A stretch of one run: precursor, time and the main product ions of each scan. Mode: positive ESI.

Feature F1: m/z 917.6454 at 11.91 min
high [> 40 %]: 307.265; 917.646
mid [10–40 %]: 133.086; 245.227; 263.237; 308.267; 641.355; 641.857; 663.367; 794.486; 794.981; 817.888; 915.980
low [≤ 10 %]: 109.101; 161.134; 175.148; 177.113; 179.176; 239.148; 246.231; 283.177; 307.214; 585.401; 601.483; 642.359; 663.870; 795.478; 915.652

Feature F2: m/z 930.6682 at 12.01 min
high [> 40 %]: 307.263
mid [10–40 %]: 245.228; 263.236; 308.268; 663.369; 685.382; 685.884; 816.489; 927.331
low [≤ 10 %]: 93.071; 109.105; 133.087; 147.113; 175.151; 177.167; 246.233; 264.239; 309.277; 321.235; 541.365; 663.872; 686.388; 745.420; 816.998; 926.662; 926.995; 928.689; 928.888

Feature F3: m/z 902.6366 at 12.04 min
high [> 40 %]: 307.263; 902.639
mid [10–40 %]: 133.088; 245.229; 263.234; 308.268; 641.352
low [≤ 10 %]: 83.087; 119.087; 123.119; 137.131; 177.111; 239.148; 309.278; 321.245; 459.337; 601.476; 619.833; 641.857; 642.854; 709.437; 772.471; 772.983; 900.968

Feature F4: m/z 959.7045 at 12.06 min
high [> 40 %]: 307.263; 959.707
mid [10–40 %]: 245.227; 263.238; 308.266; 707.396; 745.418; 955.669; 956.339; 956.677
low [≤ 10 %]: 133.086; 161.134; 177.112; 179.143; 264.241; 537.338; 601.486; 677.443; 677.956; 707.906; 729.413; 746.419; 789.448; 860.521; 861.022; 861.532; 955.996; 957.339

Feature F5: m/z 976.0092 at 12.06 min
high [> 40 %]: 307.262; 972.717; 973.222; 976.013
mid [10–40 %]: 245.227; 263.236; 308.267; 729.401; 751.414; 882.529; 973.721; 974.215
low [≤ 10 %]: 133.089; 179.147; 264.244; 281.244; 309.275; 729.906; 730.405; 751.918; 789.443; 790.451; 876.582; 883.037; 883.541; 972.018; 973.417; 974.350

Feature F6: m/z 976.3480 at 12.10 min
high [> 40 %]: 307.263; 973.219; 973.718; 974.739; 976.343
mid [10–40 %]: 245.226; 263.237; 308.267; 309.274; 729.405; 729.913; 751.916; 789.444; 882.536; 972.720; 974.219
low [≤ 10 %]: 95.090; 133.089; 144.080; 166.092; 177.110; 264.242; 548.358; 730.405; 751.423; 839.006; 883.027; 883.543

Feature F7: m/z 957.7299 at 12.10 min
high [> 40 %]: 307.263
mid [10–40 %]: 245.227; 263.237; 308.269; 707.395; 745.426; 861.534; 953.725; 954.230; 955.335; 955.668; 955.997
low [≤ 10 %]: 133.086; 165.165; 264.243; 309.279; 601.488; 677.455; 707.891; 708.398; 729.402; 729.912; 746.420; 818.065; 860.523; 861.030; 861.917; 955.000

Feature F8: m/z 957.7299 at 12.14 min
high [> 40 %]: 307.263
mid [10–40 %]: 245.228; 263.237; 308.267; 707.396; 707.887; 745.424; 954.234; 955.326; 955.669; 956.009
low [≤ 10 %]: 133.087; 144.076; 166.091; 283.259; 309.279; 310.280; 526.347; 677.446; 729.404; 729.912; 746.430; 789.443; 860.523; 861.028; 861.528; 953.737; 954.731

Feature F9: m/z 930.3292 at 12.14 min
high [> 40 %]: 307.262
mid [10–40 %]: 133.089; 245.226; 263.237; 308.267; 663.372; 663.873; 685.384; 685.888; 816.495; 816.988; 926.650; 926.989
low [≤ 10 %]: 111.119; 163.148; 264.238; 281.247; 309.278; 351.292; 601.478; 686.382; 739.165; 817.503; 926.315; 927.343; 927.651; 928.627; 928.700

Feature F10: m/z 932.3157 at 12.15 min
high [> 40 %]: 307.263; 932.315
mid [10–40 %]: 245.226; 263.238; 308.267; 663.369; 663.868; 685.382; 685.887; 816.488; 817.000; 929.136; 930.720
low [≤ 10 %]: 89.060; 111.115; 121.100; 133.089; 163.147; 181.162; 264.236; 309.275; 321.239; 601.480; 686.392; 745.418; 928.887; 929.622; 929.691

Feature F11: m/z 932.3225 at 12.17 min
high [> 40 %]: 307.263; 932.319
mid [10–40 %]: 133.090; 245.226; 263.239; 308.265; 663.363; 663.874; 685.379; 685.881; 816.493; 817.000; 930.710
low [≤ 10 %]: 81.071; 109.102; 161.135; 177.113; 264.239; 281.244; 309.274; 321.239; 601.482; 602.484; 817.503; 832.230; 929.191; 929.647; 929.913

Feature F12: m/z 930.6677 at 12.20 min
high [> 40 %]: 307.263
mid [10–40 %]: 133.085; 179.146; 245.227; 263.238; 308.266; 663.362; 663.867; 685.381; 685.884; 816.490; 817.005; 817.500; 832.562; 926.981; 928.682
low [≤ 10 %]: 123.119; 177.112; 264.242; 309.273; 602.486; 686.380; 701.400; 745.421; 832.909; 926.638; 927.648; 929.144

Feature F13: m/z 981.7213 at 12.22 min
high [> 40 %]: 307.263; 981.720
mid [10–40 %]: 263.239; 308.267; 309.274; 789.445
low [≤ 10 %]: 89.058; 111.116; 133.088; 135.115; 179.147; 245.230; 246.226; 264.243; 305.250; 335.294; 525.294; 790.456; 978.025; 978.683; 979.002; 979.335; 979.678

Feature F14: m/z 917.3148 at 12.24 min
high [> 40 %]: 307.263; 917.307
mid [10–40 %]: 239.151; 245.225; 263.239; 308.266; 641.357; 663.368; 663.865; 794.479; 794.977
low [≤ 10 %]: 109.100; 133.086; 144.079; 147.116; 163.151; 181.156; 193.159; 281.253; 309.271; 321.244; 409.297; 575.834; 601.486; 664.366; 664.872; 817.890; 915.653

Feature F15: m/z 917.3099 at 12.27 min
high [> 40 %]: 307.262; 917.309
mid [10–40 %]: 133.087; 245.229; 263.236; 308.267; 641.339; 663.372; 663.865; 794.478; 794.967; 795.478
low [≤ 10 %]: 97.102; 137.134; 149.136; 161.136; 175.145; 177.115; 264.239; 306.203; 321.241; 583.469; 641.859; 642.358; 795.973; 817.929; 915.639

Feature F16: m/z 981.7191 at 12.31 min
high [> 40 %]: 307.262; 981.723
mid [10–40 %]: 133.084; 245.225; 263.239; 308.268; 309.277; 789.454
low [≤ 10 %]: 89.064; 95.085; 151.096; 151.150; 166.092; 179.179; 193.159; 264.239; 281.248; 310.281; 351.287; 548.354; 817.494; 839.591; 961.675; 978.685; 979.012; 979.357; 979.692; 980.019

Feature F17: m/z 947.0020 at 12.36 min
high [> 40 %]: 307.263; 946.995
mid [10–40 %]: 123.118; 133.086; 245.226; 263.238; 308.268; 309.279; 685.377; 707.389
low [≤ 10 %]: 89.062; 95.087; 111.118; 147.119; 166.086; 193.159; 239.148; 246.231; 601.480; 685.882; 686.379; 707.888; 708.396; 745.422; 838.501; 839.004; 847.244; 945.341

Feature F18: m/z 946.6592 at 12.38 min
high [> 40 %]: 307.264; 946.660
mid [10–40 %]: 133.085; 245.227; 263.237; 308.270; 309.279; 685.382; 685.881; 707.398; 838.513; 839.020
low [≤ 10 %]: 95.084; 109.102; 149.133; 161.135; 246.227; 311.296; 437.323; 569.317; 601.483; 701.398; 707.890; 708.414; 745.419; 839.515; 943.634; 945.001

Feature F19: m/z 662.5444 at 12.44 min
high [> 40 %]: 383.314; 662.542
mid [10–40 %]: 355.285; 384.317; 551.502; 552.503; 573.479; 659.622

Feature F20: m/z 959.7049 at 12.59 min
high [> 40 %]: 307.262; 959.707
mid [10–40 %]: 133.086; 263.237; 308.266; 707.386; 745.418; 956.000; 956.341; 956.672
low [≤ 10 %]: 165.164; 188.106; 245.227; 264.242; 281.251; 309.276; 537.337; 587.491; 677.952; 729.417; 729.907; 746.418; 817.571; 860.499; 861.022; 955.671; 957.010; 957.336

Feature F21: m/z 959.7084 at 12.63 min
high [> 40 %]: 307.263; 959.709
mid [10–40 %]: 245.226; 263.234; 308.267; 309.278; 707.392; 745.413; 956.343; 956.672
low [≤ 10 %]: 81.072; 109.100; 133.086; 207.177; 264.246; 526.335; 601.478; 677.449; 707.896; 746.421; 747.418; 789.425; 817.573; 860.512; 861.011; 955.667; 957.001; 957.336

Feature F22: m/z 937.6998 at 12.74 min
high [> 40 %]: 307.263; 937.696
mid [10–40 %]: 109.102; 133.083; 245.224; 263.236; 308.266; 309.280; 701.392; 745.414; 795.555; 934.992
low [≤ 10 %]: 137.134; 144.079; 179.142; 504.310; 515.326; 613.354; 685.356; 707.394; 794.482; 794.985; 816.998; 934.645; 935.326

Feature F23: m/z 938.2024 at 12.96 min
high [> 40 %]: 307.264; 938.201
mid [10–40 %]: 245.226; 263.239; 308.268; 701.388
low [≤ 10 %]: 81.071; 109.099; 133.089; 149.136; 309.276; 515.323; 569.311; 588.513; 656.443; 685.389; 702.403; 745.426; 796.063; 816.495; 934.634; 934.983; 935.663; 936.648

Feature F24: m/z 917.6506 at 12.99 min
high [> 40 %]: 307.263; 917.642
mid [10–40 %]: 133.086; 245.227; 263.237; 308.268; 309.271; 321.238; 641.359; 663.359; 663.867; 794.985; 915.678
low [≤ 10 %]: 111.117; 175.149; 177.115; 193.161; 195.119; 305.242; 601.477; 641.847; 794.476; 915.976; 916.127

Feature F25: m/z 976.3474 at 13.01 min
high [> 40 %]: 307.264; 973.214; 974.733; 976.346
mid [10–40 %]: 245.226; 263.235; 308.265; 309.278; 729.410; 729.895; 751.426; 883.035; 883.540; 972.715; 973.717; 974.216
low [≤ 10 %]: 133.088; 144.075; 149.133; 264.239; 283.266; 321.238; 351.297; 569.322; 730.404; 751.914; 876.596; 882.530

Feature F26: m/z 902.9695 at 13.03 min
high [> 40 %]: 307.265; 902.969
mid [10–40 %]: 133.089; 245.228; 263.237; 308.265; 601.480; 641.354; 641.856; 772.468; 901.304
low [≤ 10 %]: 95.085; 109.102; 137.134; 177.112; 188.104; 309.279; 541.386; 619.346; 619.844; 642.365; 772.961; 794.983; 803.550; 900.963

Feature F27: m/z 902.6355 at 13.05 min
high [> 40 %]: 307.263; 902.634
mid [10–40 %]: 133.088; 245.227; 263.237; 308.266; 641.353; 900.968
low [≤ 10 %]: 109.104; 121.103; 125.129; 135.118; 153.129; 177.114; 179.143; 221.190; 246.235; 309.285; 321.241; 335.299; 538.299; 575.316; 601.480; 619.340; 619.842; 641.851; 772.470; 772.976

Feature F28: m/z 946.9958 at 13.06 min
high [> 40 %]: 307.264; 946.994
mid [10–40 %]: 245.228; 263.238; 308.266; 685.380; 707.395; 707.897; 838.502; 839.006
low [≤ 10 %]: 97.102; 123.118; 133.087; 137.132; 179.140; 264.244; 281.249; 309.278; 321.248; 601.480; 685.880; 686.390; 699.478; 701.395; 708.392; 839.508; 847.223; 945.323

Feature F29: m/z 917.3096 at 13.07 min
high [> 40 %]: 307.263; 917.308
mid [10–40 %]: 133.088; 245.227; 263.237; 308.269; 641.350; 641.854; 663.367; 663.869; 794.489; 794.980
low [≤ 10 %]: 149.133; 161.132; 165.168; 175.148; 177.109; 264.240; 283.270; 321.245; 601.478; 602.486; 642.355; 664.363; 795.482; 795.991; 817.558; 915.669

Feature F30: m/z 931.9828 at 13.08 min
high [> 40 %]: 307.263; 931.983
mid [10–40 %]: 245.226; 263.235; 308.265; 663.368; 663.871; 685.376; 685.885; 701.395; 816.495; 929.180
low [≤ 10 %]: 133.088; 149.130; 264.241; 309.277; 321.241; 561.493; 601.476; 664.369; 686.375; 745.412; 816.999; 817.497; 832.562; 928.691; 929.700; 930.190

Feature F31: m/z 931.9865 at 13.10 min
high [> 40 %]: 307.264; 931.986
mid [10–40 %]: 245.226; 263.238; 308.267; 601.484; 663.364; 663.865; 685.382; 685.881; 701.391; 816.487; 816.997; 929.190
low [≤ 10 %]: 123.119; 133.086; 135.117; 246.229; 264.240; 309.274; 321.239; 686.386; 817.492; 928.689; 929.400; 929.640; 929.693; 930.206

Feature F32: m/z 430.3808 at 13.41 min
high [> 40 %]: 165.092
mid [10–40 %]: 164.082; 166.094; 430.382
low [≤ 10 %]: 121.065; 136.083; 137.098; 149.094; 152.083; 177.088; 191.108; 205.123

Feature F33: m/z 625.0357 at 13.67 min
high [> 40 %]: 622.029
mid [10–40 %]: 540.006; 623.032
low [≤ 10 %]: 331.954; 393.971; 413.977; 415.972; 455.988; 475.994; 477.990; 541.009; 558.016

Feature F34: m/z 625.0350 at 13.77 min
high [> 40 %]: 622.029
mid [10–40 %]: 540.006; 623.032
low [≤ 10 %]: 393.970; 413.978; 415.974; 455.989; 475.993; 477.990; 541.009; 558.016

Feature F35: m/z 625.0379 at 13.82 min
high [> 40 %]: 622.029
mid [10–40 %]: 540.006; 623.032
low [≤ 10 %]: 393.971; 413.978; 415.974; 455.988; 475.995; 477.989; 541.009; 558.017

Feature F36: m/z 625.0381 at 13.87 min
high [> 40 %]: 622.029
mid [10–40 %]: 540.006; 623.032
low [≤ 10 %]: 393.971; 413.978; 415.973; 455.987; 475.993; 477.989; 541.010; 558.016

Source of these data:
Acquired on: maXis
Study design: Untargeted LC-MS/MS metabolomics of non-fermented liquid foods and beverages such as sauces, juices, milks and sodas, from the Global FoodOmics project. Samples are ethanol extracts of diverse food items, with blanks and a standard mix as controls.
Run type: blank
Method: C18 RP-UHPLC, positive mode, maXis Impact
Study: GFOP - Food - Plate8 normalLQ
Keywords: Global FoodOmics, GFOP, food, beverage, liquid, metabolome
Repository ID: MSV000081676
